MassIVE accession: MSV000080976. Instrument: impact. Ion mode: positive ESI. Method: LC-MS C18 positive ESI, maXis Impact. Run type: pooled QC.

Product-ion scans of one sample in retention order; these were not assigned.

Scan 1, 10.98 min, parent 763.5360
#1 99.0848=226
#2 117.0959=321
#3 175.1371=254
#4 447.2939=211
#5 679.4644=203
#6 760.1832=632
#7 760.5178=999
#8 760.8540=706
#9 761.1871=387
#10 761.5277=205

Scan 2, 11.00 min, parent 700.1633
#1 117.0950=999
#2 389.2531=716
#3 409.2690=799
#4 433.2788=731
#5 447.2951=822
#6 460.3036=710
#7 489.3245=764
#8 505.3365=843
#9 621.4204=766
#10 679.4606=936

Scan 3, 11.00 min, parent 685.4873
#1 389.2539=287
#2 447.2948=345
#3 505.3375=303
#4 563.3779=275
#5 621.4192=283
#6 679.4616=373
#7 682.1323=637
#8 682.4658=999
#9 682.8010=549
#10 683.1369=266

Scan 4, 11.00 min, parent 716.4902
#1 117.0946=43
#2 409.2702=46
#3 424.2749=44
#4 438.2900=43
#5 447.2945=47
#6 453.2966=47
#7 482.3174=41
#8 621.4207=40
#9 679.4614=44
#10 716.4905=999

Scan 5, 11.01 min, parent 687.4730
#1 389.2534=102
#2 409.2693=118
#3 438.2910=141
#4 447.2953=134
#5 467.3114=130
#6 496.3320=107
#7 505.3354=115
#8 621.4192=110
#9 679.4605=144
#10 687.4740=999

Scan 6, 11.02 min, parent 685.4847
#1 438.2880=521
#2 447.2939=682
#3 467.3102=523
#4 505.3347=645
#5 563.3756=582
#6 621.4168=612
#7 679.4594=649
#8 682.1306=589
#9 682.4616=999
#10 682.8018=518

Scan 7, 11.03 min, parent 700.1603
#1 117.0947=999
#2 175.1366=737
#3 431.2807=841
#4 438.2887=799
#5 447.2943=919
#6 460.3016=730
#7 505.3352=989
#8 621.4189=791
#9 665.4445=863
#10 679.4615=876

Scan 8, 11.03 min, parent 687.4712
#1 389.2517=105
#2 409.2681=136
#3 438.2889=134
#4 447.2921=133
#5 467.3101=115
#6 505.3346=102
#7 563.3760=111
#8 621.4180=110
#9 679.4596=141
#10 687.4713=999

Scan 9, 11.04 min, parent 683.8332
#1 389.2522=698
#2 409.2685=836
#3 438.2899=891
#4 447.2931=955
#5 467.3092=778
#6 505.3347=796
#7 563.3755=719
#8 621.4178=807
#9 679.4601=999
#10 682.1308=964

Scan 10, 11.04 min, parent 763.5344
#1 117.0939=999
#2 175.1372=865
#3 389.2519=558
#4 447.2935=585
#5 621.4192=579
#6 679.4564=570
#7 737.4999=572
#8 760.1787=820
#9 760.5165=958
#10 760.8508=703

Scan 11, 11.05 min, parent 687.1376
#1 389.2528=71
#2 409.2688=84
#3 438.2897=85
#4 447.2943=87
#5 467.3114=79
#6 505.3350=79
#7 563.3771=65
#8 621.4180=77
#9 679.4604=83
#10 687.1379=999

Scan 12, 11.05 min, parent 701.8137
#1 117.0950=52
#2 389.2509=45
#3 402.2610=44
#4 431.2812=46
#5 438.2890=47
#6 447.2946=49
#7 460.3025=49
#8 489.3228=48
#9 679.4601=47
#10 701.8141=999

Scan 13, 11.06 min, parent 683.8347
#1 389.2521=756
#2 409.2694=733
#3 438.2903=830
#4 447.2936=999
#5 467.3106=802
#6 496.3314=593
#7 505.3351=854
#8 563.3771=719
#9 621.4194=787
#10 679.4591=947

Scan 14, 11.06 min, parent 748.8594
#1 117.0948=594
#2 175.1361=512
#3 389.2520=318
#4 438.2909=331
#5 446.2881=320
#6 504.3270=363
#7 745.5064=642
#8 745.8409=999
#9 746.1765=536
#10 746.5099=350

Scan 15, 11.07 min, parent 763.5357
#1 117.0946=999
#2 175.1374=849
#3 447.2945=828
#4 497.3250=742
#5 505.3347=730
#6 563.3765=712
#7 621.4180=742
#8 679.4591=764
#9 739.4808=734
#10 760.1781=859

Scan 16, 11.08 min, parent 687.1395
#1 389.2537=68
#2 409.2702=65
#3 438.2909=82
#4 447.2950=94
#5 467.3111=72
#6 505.3371=77
#7 563.3780=69
#8 621.4211=71
#9 679.4621=86
#10 687.1403=999

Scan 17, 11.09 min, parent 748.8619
#1 117.0955=999
#2 157.1258=538
#3 175.1369=641
#4 438.2919=545
#5 447.2952=631
#6 679.4598=592
#7 737.5026=586
#8 745.5065=647
#9 745.8414=986
#10 746.1744=636

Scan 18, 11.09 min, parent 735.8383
#1 117.0951=80
#2 424.2762=65
#3 438.2917=55
#4 447.2954=62
#5 453.2958=58
#6 467.3121=54
#7 482.3170=58
#8 679.4603=53
#9 709.4749=57
#10 735.8382=999

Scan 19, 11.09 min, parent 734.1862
#1 117.0947=248
#2 175.1362=219
#3 447.2949=265
#4 505.3377=210
#5 621.4201=229
#6 679.4641=217
#7 730.8328=688
#8 731.1671=999
#9 731.4998=629
#10 731.8336=351

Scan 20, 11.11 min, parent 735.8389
#1 117.0956=47
#2 424.2761=42
#3 438.2912=56
#4 447.2935=53
#5 453.2967=61
#6 467.3115=47
#7 482.3160=54
#8 511.3370=43
#9 679.4598=52
#10 735.8393=999

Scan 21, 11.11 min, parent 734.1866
#1 117.0947=479
#2 175.1364=401
#3 424.2759=402
#4 447.2959=393
#5 482.3172=332
#6 505.3383=357
#7 730.8306=767
#8 731.1653=999
#9 731.5009=742
#10 731.8378=400

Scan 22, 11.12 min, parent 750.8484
#1 117.0946=59
#2 446.2875=65
#3 447.2923=69
#4 475.3102=70
#5 504.3289=64
#6 505.3347=65
#7 621.4177=62
#8 679.4611=61
#9 737.5006=78
#10 750.8488=999

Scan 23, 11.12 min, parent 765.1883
#1 117.0949=59
#2 175.1369=46
#3 409.2704=46
#4 447.2930=51
#5 468.3066=48
#6 497.3217=52
#7 555.3657=49
#8 679.4622=58
#9 737.5022=49
#10 765.1891=999

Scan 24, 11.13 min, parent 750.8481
#1 417.2688=81
#2 446.2882=75
#3 447.2942=56
#4 475.3095=61
#5 504.3304=67
#6 505.3387=62
#7 563.3768=62
#8 621.4184=55
#9 679.4628=56
#10 750.8500=999

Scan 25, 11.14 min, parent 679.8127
#1 117.0952=698
#2 175.1373=597
#3 389.2531=644
#4 409.2711=547
#5 438.2925=588
#6 447.2956=999
#7 467.3116=536
#8 505.3383=890
#9 563.3796=640
#10 621.4210=630

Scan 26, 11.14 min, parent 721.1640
#1 117.0948=67
#2 402.2621=52
#3 431.2850=61
#4 447.2957=57
#5 460.3048=56
#6 489.3263=62
#7 701.4813=106
#8 701.8150=106
#9 702.1511=79
#10 721.1638=999

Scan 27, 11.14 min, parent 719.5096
#1 117.0958=142
#2 175.1367=128
#3 447.2968=135
#4 701.4816=152
#5 701.8144=152
#6 716.1564=797
#7 716.4908=999
#8 716.8256=759
#9 717.1599=435
#10 717.4935=199

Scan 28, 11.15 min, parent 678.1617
#1 117.0949=578
#2 389.2539=484
#3 409.2695=521
#4 438.2926=506
#5 447.2933=635
#6 467.3131=528
#7 505.3371=502
#8 674.7035=955
#9 674.9532=999
#10 675.2032=562

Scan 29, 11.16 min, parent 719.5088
#1 117.0941=169
#2 175.1363=171
#3 433.2794=154
#4 447.2940=169
#5 460.3040=146
#6 716.1537=726
#7 716.4903=999
#8 716.8239=631
#9 717.1584=331
#10 717.4924=198

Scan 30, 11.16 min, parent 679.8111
#1 117.0954=694
#2 175.1365=615
#3 389.2525=659
#4 409.2691=576
#5 438.2904=677
#6 447.2951=999
#7 467.3111=529
#8 505.3350=872
#9 563.3778=690
#10 621.4185=800

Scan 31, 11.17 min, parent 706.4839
#1 438.2927=97
#2 447.2954=110
#3 467.3107=115
#4 505.3349=104
#5 679.4573=96
#6 686.8045=358
#7 687.1381=376
#8 687.4720=210
#9 702.8216=106
#10 706.4861=999

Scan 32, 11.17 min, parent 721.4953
#1 389.2524=73
#2 431.2802=76
#3 433.2803=73
#4 438.2903=90
#5 447.2926=85
#6 467.3121=74
#7 489.3222=79
#8 505.3353=77
#9 701.8145=82
#10 721.4962=999

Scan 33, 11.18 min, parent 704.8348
#1 447.2948=54
#2 679.4601=56
#3 686.8040=139
#4 687.1376=109
#5 687.4738=65
#6 701.4797=645
#7 701.8140=999
#8 702.1487=644
#9 702.4840=316
#10 702.8153=110

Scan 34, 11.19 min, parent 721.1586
#1 117.0942=54
#2 431.2797=54
#3 438.2874=49
#4 447.2917=54
#5 460.3001=50
#6 505.3344=55
#7 621.4152=54
#8 679.4573=54
#9 701.8123=47
#10 721.1595=999

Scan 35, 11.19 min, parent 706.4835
#1 409.2692=102
#2 438.2873=98
#3 447.2938=120
#4 467.3102=104
#5 496.3304=90
#6 621.4168=91
#7 686.8021=233
#8 687.1367=252
#9 687.4684=152
#10 706.4834=999

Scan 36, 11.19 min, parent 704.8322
#1 447.2925=97
#2 505.3347=104
#3 621.4162=95
#4 686.8019=150
#5 687.1368=121
#6 701.4775=659
#7 701.8115=999
#8 702.1458=616
#9 702.4805=342
#10 702.8154=130

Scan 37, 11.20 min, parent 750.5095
#1 117.0946=52
#2 409.2682=45
#3 417.2647=46
#4 446.2860=59
#5 447.2934=61
#6 475.3082=52
#7 504.3271=45
#8 563.3775=46
#9 679.4594=55
#10 750.5104=999

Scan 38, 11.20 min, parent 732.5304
#1 117.0949=971
#2 175.1357=804
#3 424.2734=937
#4 447.2923=937
#5 453.2933=923
#6 482.3141=999
#7 621.4157=798
#8 679.4590=784
#9 706.4816=996
#10 706.8145=794

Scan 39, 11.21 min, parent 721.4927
#1 117.0946=77
#2 409.2681=78
#3 431.2801=74
#4 438.2889=73
#5 447.2935=76
#6 460.3020=80
#7 467.3085=81
#8 518.3434=69
#9 679.4579=77
#10 721.4948=999

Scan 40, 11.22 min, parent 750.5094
#1 117.0943=79
#2 409.2694=52
#3 446.2861=52
#4 447.2933=65
#5 504.3284=52
#6 563.3765=56
#7 621.4156=49
#8 679.4616=51
#9 737.5009=54
#10 750.5113=999

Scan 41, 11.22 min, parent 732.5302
#1 117.0945=718
#2 175.1361=660
#3 424.2749=553
#4 447.2921=586
#5 453.2916=631
#6 482.3122=546
#7 511.3355=551
#8 706.1514=564
#9 706.4837=999
#10 706.8181=927

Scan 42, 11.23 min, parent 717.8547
#1 117.0942=957
#2 402.2594=861
#3 431.2802=856
#4 438.2889=936
#5 447.2916=942
#6 460.3033=944
#7 467.3100=867
#8 489.3217=876
#9 679.4586=891
#10 716.1523=999

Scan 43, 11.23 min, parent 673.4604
#1 117.0942=440
#2 175.1357=324
#3 505.3356=338
#4 621.4167=328
#5 669.9550=516
#6 670.2017=999
#7 670.4555=952
#8 670.7034=598
#9 670.9512=451
#10 671.4521=335

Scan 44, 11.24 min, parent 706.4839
#1 409.2679=89
#2 438.2879=107
#3 447.2924=98
#4 467.3080=90
#5 496.3302=74
#6 505.3344=78
#7 621.4169=80
#8 679.4583=88
#9 687.1370=75
#10 706.4836=999

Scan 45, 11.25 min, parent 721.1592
#1 409.2679=42
#2 431.2808=46
#3 433.2780=43
#4 438.2890=47
#5 447.2920=48
#6 460.2997=55
#7 467.3103=52
#8 489.3218=50
#9 518.3437=47
#10 721.1599=999

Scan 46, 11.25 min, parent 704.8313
#1 409.2679=278
#2 438.2890=302
#3 447.2932=345
#4 505.3343=296
#5 621.4177=291
#6 679.4589=330
#7 701.4776=600
#8 701.8123=999
#9 702.1473=624
#10 702.4808=339

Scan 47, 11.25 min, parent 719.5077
#1 117.0943=999
#2 175.1360=756
#3 409.2682=807
#4 431.2798=718
#5 433.2777=696
#6 438.2889=894
#7 447.2925=860
#8 460.3021=911
#9 467.3087=775
#10 563.3748=722

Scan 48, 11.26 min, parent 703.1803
#1 389.2519=336
#2 409.2686=409
#3 438.2884=516
#4 447.2930=467
#5 467.3102=434
#6 496.3300=380
#7 505.3350=361
#8 621.4168=394
#9 679.4572=437
#10 701.4771=999

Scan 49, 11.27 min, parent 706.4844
#1 409.2686=76
#2 438.2885=94
#3 447.2942=81
#4 467.3094=93
#5 496.3311=74
#6 505.3338=73
#7 563.3757=67
#8 621.4180=74
#9 679.4589=81
#10 706.4849=999

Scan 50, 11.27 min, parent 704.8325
#1 409.2698=517
#2 438.2877=550
#3 447.2926=625
#4 467.3093=585
#5 505.3355=608
#6 621.4182=533
#7 679.4590=591
#8 701.4775=673
#9 701.8137=999
#10 702.1472=641

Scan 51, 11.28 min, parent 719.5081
#1 117.0947=999
#2 409.2679=703
#3 431.2802=698
#4 433.2776=729
#5 447.2940=822
#6 460.3014=891
#7 489.3250=731
#8 505.3346=784
#9 665.4420=749
#10 679.4597=925

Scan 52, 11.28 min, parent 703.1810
#1 389.2518=620
#2 409.2694=670
#3 438.2889=735
#4 447.2921=643
#5 467.3093=694
#6 496.3308=612
#7 505.3344=650
#8 621.4171=588
#9 679.4584=694
#10 701.4771=999

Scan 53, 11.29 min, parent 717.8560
#1 117.0947=967
#2 431.2810=953
#3 433.2771=927
#4 447.2932=999
#5 460.3022=827
#6 467.3105=869
#7 489.3199=846
#8 496.3301=808
#9 518.3452=826
#10 679.4578=868

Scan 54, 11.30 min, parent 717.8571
#1 117.0951=999
#2 409.2700=803
#3 431.2835=937
#4 433.2799=822
#5 438.2898=918
#6 447.2948=797
#7 460.3044=896
#8 467.3090=875
#9 489.3228=886
#10 621.4191=796

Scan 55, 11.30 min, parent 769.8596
#1 117.0953=54
#2 417.2640=47
#3 438.2914=42
#4 447.2932=47
#5 475.3076=41
#6 504.3282=38
#7 533.3528=38
#8 679.4602=41
#9 737.5068=36
#10 769.8611=999

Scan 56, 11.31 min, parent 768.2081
#1 117.0954=396
#2 175.1361=338
#3 438.2942=299
#4 475.3118=344
#5 505.3347=342
#6 721.1661=358
#7 764.8513=767
#8 765.1896=999
#9 765.5228=804
#10 765.8531=354

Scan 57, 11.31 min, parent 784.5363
#1 117.0954=41
#2 409.2693=52
#3 438.2897=42
#4 439.2823=45
#5 447.2975=44
#6 468.3024=53
#7 497.3236=45
#8 526.3428=44
#9 737.4971=42
#10 784.5367=999

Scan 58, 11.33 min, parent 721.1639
#1 117.0951=50
#2 402.2619=42
#3 431.2816=45
#4 438.2906=47
#5 447.2957=46
#6 460.3046=50
#7 467.3116=43
#8 489.3269=50
#9 679.4630=46
#10 721.1641=999

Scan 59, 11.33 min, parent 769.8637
#1 117.0948=53
#2 175.1377=40
#3 438.2905=39
#4 446.2909=40
#5 447.2935=47
#6 475.3098=46
#7 504.3333=51
#8 505.3359=44
#9 563.3771=42
#10 769.8618=999

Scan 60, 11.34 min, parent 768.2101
#1 117.0953=631
#2 157.1262=529
#3 175.1374=625
#4 446.2882=557
#5 447.2964=625
#6 505.3365=554
#7 737.5005=631
#8 764.8555=827
#9 765.1889=999
#10 765.5223=842

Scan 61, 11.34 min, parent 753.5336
#1 117.0951=195
#2 175.1371=154
#3 447.2954=141
#4 706.1559=185
#5 706.4872=227
#6 750.1810=704
#7 750.5139=999
#8 750.8492=659
#9 751.1821=319
#10 751.5150=165

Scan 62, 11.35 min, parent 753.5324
#1 117.0952=241
#2 175.1362=208
#3 706.1541=219
#4 706.4865=260
#5 706.8232=216
#6 737.5068=218
#7 750.1778=655
#8 750.5132=999
#9 750.8463=540
#10 751.1820=341

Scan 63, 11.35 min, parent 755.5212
#1 117.0952=85
#2 424.2747=73
#3 447.2959=60
#4 453.2948=63
#5 467.3139=62
#6 482.3158=75
#7 511.3372=66
#8 706.4831=95
#9 735.8416=70
#10 755.5204=999

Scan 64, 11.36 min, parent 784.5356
#1 117.0952=44
#2 175.1375=45
#3 447.2946=48
#4 468.3033=61
#5 497.3262=49
#6 505.3361=46
#7 526.3438=45
#8 555.3629=46
#9 737.5058=55
#10 784.5368=999

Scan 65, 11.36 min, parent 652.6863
#1 89.0644=44
#2 117.0962=69
#3 175.1361=72
#4 417.2676=45
#5 438.2933=58
#6 467.3057=49
#7 467.8164=47
#8 496.3311=48
#9 525.3491=63
#10 652.6877=999

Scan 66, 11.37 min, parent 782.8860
#1 117.0947=999
#2 175.1360=776
#3 391.2338=770
#4 438.2912=915
#5 439.2824=756
#6 447.2929=699
#7 467.3107=866
#8 468.3029=850
#9 526.3451=948
#10 679.4607=890

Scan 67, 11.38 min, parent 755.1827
#1 117.0945=52
#2 424.2736=42
#3 447.2941=48
#4 453.2953=50
#5 467.3118=46
#6 482.3155=48
#7 511.3369=41
#8 706.1507=43
#9 706.4868=64
#10 755.1838=999

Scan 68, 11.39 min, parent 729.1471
#1 706.1515=894
#2 706.4860=999
#3 706.8195=613
#4 707.1556=381
#5 707.4905=137
#6 725.4983=543
#7 725.8334=832
#8 726.1669=679
#9 726.5026=327
#10 726.8328=139

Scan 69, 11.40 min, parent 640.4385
#1 380.2448=749
#2 409.2673=872
#3 410.2695=668
#4 460.2993=777
#5 467.3119=999
#6 467.8135=760
#7 489.3228=704
#8 496.3301=651
#9 525.3547=756
#10 638.1685=686

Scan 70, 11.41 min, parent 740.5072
#1 117.0946=71
#2 409.2684=62
#3 438.2917=65
#4 489.3252=57
#5 679.4633=57
#6 720.8266=142
#7 721.1611=154
#8 721.4962=109
#9 737.4965=62
#10 740.5087=999

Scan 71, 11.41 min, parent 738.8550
#1 117.0941=96
#2 438.2921=97
#3 467.3137=86
#4 720.8260=175
#5 721.1612=139
#6 735.5027=742
#7 735.8376=999
#8 736.1721=749
#9 736.5020=357
#10 736.8365=122

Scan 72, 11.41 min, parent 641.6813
#1 117.0963=49
#2 447.2814=59
#3 467.3115=49
#4 496.3207=73
#5 504.3304=51
#6 518.3453=64
#7 525.3489=53
#8 547.3670=47
#9 583.3884=60
#10 641.6791=999

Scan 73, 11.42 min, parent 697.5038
#1 117.0945=977
#2 175.1368=727
#3 389.2528=780
#4 438.2896=869
#5 447.2939=999
#6 467.3111=966
#7 496.3311=740
#8 505.3346=828
#9 695.2289=757
#10 695.4785=799

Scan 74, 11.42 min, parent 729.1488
#1 706.1514=557
#2 706.4857=641
#3 706.8196=434
#4 707.1565=189
#5 707.4879=94
#6 725.4983=659
#7 725.8327=999
#8 726.1674=673
#9 726.5009=369
#10 726.8366=144

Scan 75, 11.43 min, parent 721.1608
#1 117.0947=85
#2 409.2704=94
#3 438.2888=100
#4 447.2928=92
#5 467.3104=97
#6 496.3293=79
#7 563.3762=79
#8 621.4157=86
#9 679.4578=87
#10 721.1602=999

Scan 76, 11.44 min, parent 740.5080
#1 117.0948=55
#2 409.2689=57
#3 431.2802=56
#4 438.2893=67
#5 460.3006=52
#6 467.3098=63
#7 720.8280=70
#8 721.1619=68
#9 737.4981=51
#10 740.5073=999

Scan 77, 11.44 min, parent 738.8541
#1 117.0948=264
#2 438.2901=191
#3 447.2946=200
#4 467.3143=227
#5 489.3211=204
#6 721.1589=194
#7 735.5016=613
#8 735.8384=999
#9 736.1702=623
#10 736.5006=389

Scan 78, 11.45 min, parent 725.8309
#1 438.2893=90
#2 447.2947=99
#3 467.3116=98
#4 496.3315=93
#5 706.1505=391
#6 706.4861=465
#7 706.8181=208
#8 707.1563=134
#9 722.1630=91
#10 725.8316=999

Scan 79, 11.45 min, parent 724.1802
#1 409.2684=60
#2 706.1490=182
#3 706.4851=180
#4 706.8213=82
#5 720.8259=708
#6 721.1609=999
#7 721.4946=669
#8 721.8300=371
#9 722.1628=128
#10 722.4913=79

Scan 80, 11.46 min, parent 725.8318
#1 409.2684=86
#2 438.2887=95
#3 447.2924=85
#4 467.3107=83
#5 496.3315=94
#6 706.1504=263
#7 706.4852=305
#8 706.8202=187
#9 707.1529=80
#10 725.8325=999

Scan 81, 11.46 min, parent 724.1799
#1 447.2932=82
#2 467.3113=91
#3 706.1496=190
#4 706.4834=162
#5 706.8196=93
#6 720.8259=650
#7 721.1595=999
#8 721.4932=636
#9 721.8289=322
#10 722.1622=128

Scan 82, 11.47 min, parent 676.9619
#1 117.0946=307
#2 133.0896=390
#3 409.2681=327
#4 447.2927=376
#5 674.4500=704
#6 674.6989=999
#7 674.9445=569
#8 675.1960=443
#9 675.4517=376
#10 676.9551=419

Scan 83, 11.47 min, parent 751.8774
#1 117.0946=595
#2 409.2675=575
#3 424.2735=579
#4 453.2941=673
#5 467.3083=554
#6 482.3171=659
#7 540.3573=517
#8 725.4927=613
#9 725.8330=999
#10 726.1694=758

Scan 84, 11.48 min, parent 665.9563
#1 226.9532=262
#2 438.2903=212
#3 525.3510=200
#4 583.3876=203
#5 663.4414=787
#6 663.6926=999
#7 663.9453=892
#8 664.1976=355
#9 664.4452=285
#10 665.9527=447

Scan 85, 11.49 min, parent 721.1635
#1 117.0954=178
#2 389.2540=183
#3 409.2694=224
#4 438.2905=215
#5 447.2965=211
#6 467.3117=218
#7 496.3323=187
#8 505.3371=201
#9 525.3544=190
#10 721.1644=999

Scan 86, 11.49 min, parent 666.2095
#1 117.0948=388
#2 226.9564=255
#3 467.3117=284
#4 496.3318=420
#5 554.3764=285
#6 663.4442=778
#7 663.6961=889
#8 663.9445=892
#9 664.2015=368
#10 666.2096=999

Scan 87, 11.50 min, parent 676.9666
#1 117.0958=538
#2 233.1764=445
#3 389.2523=454
#4 496.3370=457
#5 674.4562=514
#6 674.6981=999
#7 674.9560=981
#8 675.2007=460
#9 675.4521=877
#10 676.9617=776

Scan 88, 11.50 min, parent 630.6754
#1 158.9685=67
#2 226.9540=161
#3 380.2509=38
#4 402.2630=37
#5 409.7740=42
#6 496.3284=38
#7 512.3283=38
#8 525.3546=50
#9 621.4200=39
#10 630.6746=999

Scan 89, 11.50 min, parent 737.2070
#1 117.0955=844
#2 175.1369=682
#3 409.2704=695
#4 431.2824=726
#5 438.2908=930
#6 460.3053=676
#7 467.3100=720
#8 489.3235=732
#9 518.3480=633
#10 735.5037=999

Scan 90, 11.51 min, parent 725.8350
#1 409.2709=76
#2 438.2910=89
#3 447.2955=84
#4 467.3117=89
#5 496.3336=77
#6 505.3366=68
#7 679.4611=72
#8 706.1526=91
#9 706.4867=97
#10 725.8349=999

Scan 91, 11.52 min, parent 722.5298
#1 389.2537=235
#2 409.2705=296
#3 438.2912=357
#4 447.2952=317
#5 467.3123=380
#6 496.3315=328
#7 525.3531=239
#8 621.4194=256
#9 679.4610=267
#10 720.8297=999

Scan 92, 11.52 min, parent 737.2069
#1 117.0950=867
#2 431.2845=860
#3 438.2921=999
#4 447.2938=800
#5 460.3039=727
#6 467.3098=865
#7 489.3225=699
#8 496.3329=802
#9 505.3370=739
#10 723.4919=725

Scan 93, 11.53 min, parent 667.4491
#1 117.0959=99
#2 438.2937=121
#3 447.2971=74
#4 496.8329=75
#5 504.3264=76
#6 525.3542=86
#7 533.3581=79
#8 663.9412=105
#9 664.4477=82
#10 667.4481=999

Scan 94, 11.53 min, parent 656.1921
#1 417.2679=59
#2 482.3163=68
#3 562.3736=55
#4 621.4232=56
#5 652.4431=62
#6 652.6912=283
#7 652.9362=212
#8 653.1909=248
#9 653.4415=109
#10 656.1920=999

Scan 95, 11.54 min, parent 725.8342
#1 380.2473=58
#2 409.2704=83
#3 438.2903=94
#4 447.2935=72
#5 467.3115=82
#6 496.3328=69
#7 505.3359=60
#8 621.4188=64
#9 679.4624=63
#10 725.8342=999

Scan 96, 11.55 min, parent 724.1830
#1 409.2686=433
#2 438.2913=466
#3 447.2946=473
#4 467.3120=494
#5 496.3323=430
#6 505.3347=424
#7 679.4594=410
#8 720.8276=615
#9 721.1616=999
#10 721.4964=581

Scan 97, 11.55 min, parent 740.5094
#1 117.0952=45
#2 402.2632=42
#3 409.2688=47
#4 431.2830=51
#5 438.2908=52
#6 460.3040=47
#7 467.3120=55
#8 496.3322=44
#9 737.5021=52
#10 740.5097=999

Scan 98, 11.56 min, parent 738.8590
#1 117.0950=999
#2 409.2686=754
#3 431.2828=954
#4 433.2799=822
#5 438.2913=813
#6 447.2945=759
#7 467.3102=752
#8 489.3225=893
#9 496.3326=707
#10 723.4861=789

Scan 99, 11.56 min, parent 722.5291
#1 409.2699=754
#2 438.2908=868
#3 447.2955=691
#4 467.3109=860
#5 496.3327=761
#6 505.3360=660
#7 525.3530=588
#8 621.4194=557
#9 679.4609=719
#10 720.8267=999

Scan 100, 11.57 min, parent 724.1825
#1 409.2687=648
#2 438.2903=819
#3 447.2952=839
#4 467.3111=771
#5 496.3327=758
#6 563.3780=722
#7 621.4188=663
#8 679.4604=759
#9 721.1632=999
#10 721.4989=646
